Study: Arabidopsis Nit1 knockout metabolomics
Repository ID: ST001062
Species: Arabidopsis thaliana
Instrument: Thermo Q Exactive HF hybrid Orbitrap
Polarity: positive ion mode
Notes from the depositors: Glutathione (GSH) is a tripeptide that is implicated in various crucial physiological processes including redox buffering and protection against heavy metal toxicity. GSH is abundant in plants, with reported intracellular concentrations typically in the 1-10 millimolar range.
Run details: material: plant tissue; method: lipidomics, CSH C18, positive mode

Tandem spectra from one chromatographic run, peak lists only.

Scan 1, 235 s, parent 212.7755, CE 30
<peaks>
{71.3346, 999}
{101.8258, 942}
{132.0756, 918}
{155.4452, 846}
</peaks>

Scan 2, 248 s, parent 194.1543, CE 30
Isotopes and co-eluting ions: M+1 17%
<peaks>
{98.0601, 14}
{104.0709, 30}
{129.0730, 11}
{135.0442, 29}
{194.1542, 999}
</peaks>

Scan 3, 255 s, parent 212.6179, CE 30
<peaks>
{105.0453, 550}
{141.0008, 999}
{157.9861, 607}
</peaks>

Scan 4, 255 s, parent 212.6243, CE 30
<peaks>
{77.2639, 693}
{141.0004, 999}
</peaks>

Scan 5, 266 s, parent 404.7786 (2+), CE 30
<peaks>
{81.0701, 115}
{93.0700, 37}
{95.0858, 102}
{109.1014, 48}
{166.1354, 43}
{179.1434, 104}
{203.1539, 58}
{247.2062, 57}
{261.2217, 150}
{306.2789, 43}
{331.2637, 149}
{334.2688, 999}
{334.7706, 306}
{349.2744, 291}
{350.2785, 37}
{387.2919, 31}
</peaks>

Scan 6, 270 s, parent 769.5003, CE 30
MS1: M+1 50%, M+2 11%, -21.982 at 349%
<peaks>
{81.0700, 49}
{86.0966, 39}
{95.0857, 51}
{176.9926, 38}
{184.0736, 384}
{185.0770, 53}
{195.0032, 999}
{575.5040, 97}
{597.4858, 69}
{769.4969, 221}
</peaks>

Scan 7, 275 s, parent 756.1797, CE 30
<peaks>
{86.0965, 83}
{125.0000, 44}
{184.0736, 999}
</peaks>

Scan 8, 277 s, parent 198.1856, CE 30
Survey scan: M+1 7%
<peaks>
{83.0858, 8}
{97.1013, 6}
{198.1856, 999}
</peaks>

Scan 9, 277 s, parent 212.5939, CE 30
<peaks>
{95.0490, 438}
{141.0004, 999}
{161.0813, 231}
</peaks>

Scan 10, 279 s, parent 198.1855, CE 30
<peaks>
{83.0857, 9}
{97.1014, 6}
{198.1856, 999}
</peaks>

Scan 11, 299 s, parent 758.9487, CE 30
<peaks>
{86.0966, 121}
{125.0001, 63}
{184.0737, 999}
</peaks>

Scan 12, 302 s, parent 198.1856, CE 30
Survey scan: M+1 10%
<peaks>
{83.0856, 9}
{97.1013, 6}
{198.1856, 999}
</peaks>

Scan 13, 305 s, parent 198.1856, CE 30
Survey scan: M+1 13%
<peaks>
{83.0855, 8}
{97.1012, 5}
{198.1857, 999}
</peaks>

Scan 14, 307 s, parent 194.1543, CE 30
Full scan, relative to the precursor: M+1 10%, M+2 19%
<peaks>
{98.0602, 12}
{104.0707, 27}
{129.0730, 10}
{135.0442, 34}
{194.1542, 999}
</peaks>

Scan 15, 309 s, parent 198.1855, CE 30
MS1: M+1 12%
<peaks>
{83.0858, 9}
{97.1012, 6}
{198.1856, 999}
</peaks>

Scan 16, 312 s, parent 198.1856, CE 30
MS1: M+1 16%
<peaks>
{83.0856, 11}
{97.1013, 6}
{198.1856, 999}
</peaks>

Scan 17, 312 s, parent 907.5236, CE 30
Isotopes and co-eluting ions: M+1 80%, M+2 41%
<peaks>
{441.1929, 31}
{495.1657, 53}
{496.1741, 38}
{541.2091, 102}
{569.2036, 999}
{597.1987, 167}
{601.2300, 33}
{628.2170, 132}
{629.2248, 328}
</peaks>

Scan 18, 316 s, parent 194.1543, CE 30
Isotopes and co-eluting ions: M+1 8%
<peaks>
{98.0602, 9}
{104.0709, 41}
{129.0725, 16}
{135.0446, 29}
{194.1542, 999}
</peaks>

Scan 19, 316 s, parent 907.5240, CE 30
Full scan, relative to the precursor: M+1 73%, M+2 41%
<peaks>
{441.1929, 39}
{469.1871, 36}
{495.1660, 63}
{496.1740, 51}
{541.2093, 126}
{569.2039, 999}
{597.1989, 140}
{628.2174, 121}
{629.2249, 251}
</peaks>

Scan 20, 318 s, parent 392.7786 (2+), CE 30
<peaks>
{71.0857, 100}
{81.0701, 42}
{85.1013, 50}
{95.0856, 56}
{109.1013, 31}
{149.0236, 161}
{150.0270, 81}
{166.1355, 42}
{179.1433, 79}
{203.1539, 48}
{247.2060, 49}
{261.2218, 135}
{282.2798, 31}
{322.2688, 999}
{322.7705, 203}
{331.2639, 135}
{349.2745, 218}
{405.3003, 145}
{643.5312, 32}
</peaks>

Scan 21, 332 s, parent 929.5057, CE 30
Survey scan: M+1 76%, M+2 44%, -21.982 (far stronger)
<peaks>
{546.1877, 45}
{547.1943, 32}
{563.1554, 40}
{574.1832, 894}
{575.1906, 128}
{577.1700, 245}
{591.1863, 139}
{606.2095, 90}
{618.1724, 38}
{623.2131, 40}
{635.1769, 42}
{650.1993, 465}
{651.2072, 999}
{901.5091, 177}
</peaks>

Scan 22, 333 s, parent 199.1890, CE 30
<peaks>
{74.0966, 19}
{199.1890, 999}
</peaks>

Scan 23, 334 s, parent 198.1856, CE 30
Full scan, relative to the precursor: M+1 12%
<peaks>
{83.0856, 8}
{97.1012, 6}
{198.1857, 999}
</peaks>

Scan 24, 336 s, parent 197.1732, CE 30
<peaks>
{179.1069, 13}
{197.1733, 999}
</peaks>

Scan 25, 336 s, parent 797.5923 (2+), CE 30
<peaks>
{86.0966, 145}
{124.9997, 33}
{146.9819, 175}
{184.0736, 999}
{502.3302, 52}
{603.5319, 38}
{625.5190, 117}
{749.5132, 118}
{786.6018, 152}
{808.5842, 264}
{809.5870, 39}
</peaks>

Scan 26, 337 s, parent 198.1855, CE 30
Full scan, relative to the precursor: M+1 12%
<peaks>
{83.0858, 8}
{198.1856, 999}
</peaks>

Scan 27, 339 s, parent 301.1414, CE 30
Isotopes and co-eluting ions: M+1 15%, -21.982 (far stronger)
<peaks>
{106.0649, 8}
{301.1428, 999}
</peaks>

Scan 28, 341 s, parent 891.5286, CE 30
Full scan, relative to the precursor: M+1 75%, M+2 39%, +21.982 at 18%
<peaks>
{455.2082, 72}
{481.1875, 122}
{482.1946, 87}
{527.2311, 32}
{555.2247, 999}
{583.2191, 126}
{614.2380, 272}
{615.2451, 415}
</peaks>

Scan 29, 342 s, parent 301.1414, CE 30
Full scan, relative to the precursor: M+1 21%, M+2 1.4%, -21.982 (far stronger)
<peaks>
{106.0649, 6}
{301.1427, 999}
</peaks>

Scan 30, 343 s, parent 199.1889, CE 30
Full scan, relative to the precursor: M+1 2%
<peaks>
{74.0964, 14}
{83.0858, 6}
{100.0759, 8}
{199.1890, 999}
</peaks>

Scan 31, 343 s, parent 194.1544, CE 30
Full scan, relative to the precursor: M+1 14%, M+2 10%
<peaks>
{98.0601, 12}
{104.0709, 30}
{129.0731, 15}
{135.0441, 30}
{194.1542, 999}
</peaks>

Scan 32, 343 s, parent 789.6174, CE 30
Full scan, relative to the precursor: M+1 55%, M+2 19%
<peaks>
{87.7312, 34}
{87.7381, 15}
{184.0734, 19}
{197.3936, 12}
{789.6186, 999}
</peaks>

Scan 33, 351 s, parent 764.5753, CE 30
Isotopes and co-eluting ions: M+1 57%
<peaks>
{102.1279, 999}
</peaks>

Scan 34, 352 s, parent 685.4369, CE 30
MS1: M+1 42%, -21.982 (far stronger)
<peaks>
{670.4104, 6}
{685.4368, 999}
</peaks>

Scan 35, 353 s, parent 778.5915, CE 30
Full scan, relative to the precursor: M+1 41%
<peaks>
{74.0966, 57}
{116.1435, 999}
</peaks>

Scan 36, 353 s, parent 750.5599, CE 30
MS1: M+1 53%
<peaks>
{88.1122, 999}
</peaks>

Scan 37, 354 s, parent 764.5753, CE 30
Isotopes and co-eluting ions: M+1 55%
<peaks>
{102.1279, 999}
</peaks>

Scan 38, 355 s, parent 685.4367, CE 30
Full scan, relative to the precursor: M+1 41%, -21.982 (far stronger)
<peaks>
{670.4120, 6}
{685.4369, 999}
</peaks>

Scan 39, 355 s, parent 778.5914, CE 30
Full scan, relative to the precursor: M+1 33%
<peaks>
{74.0966, 55}
{116.1436, 999}
</peaks>

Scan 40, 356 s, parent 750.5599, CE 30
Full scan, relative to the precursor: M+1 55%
<peaks>
{88.1122, 999}
</peaks>
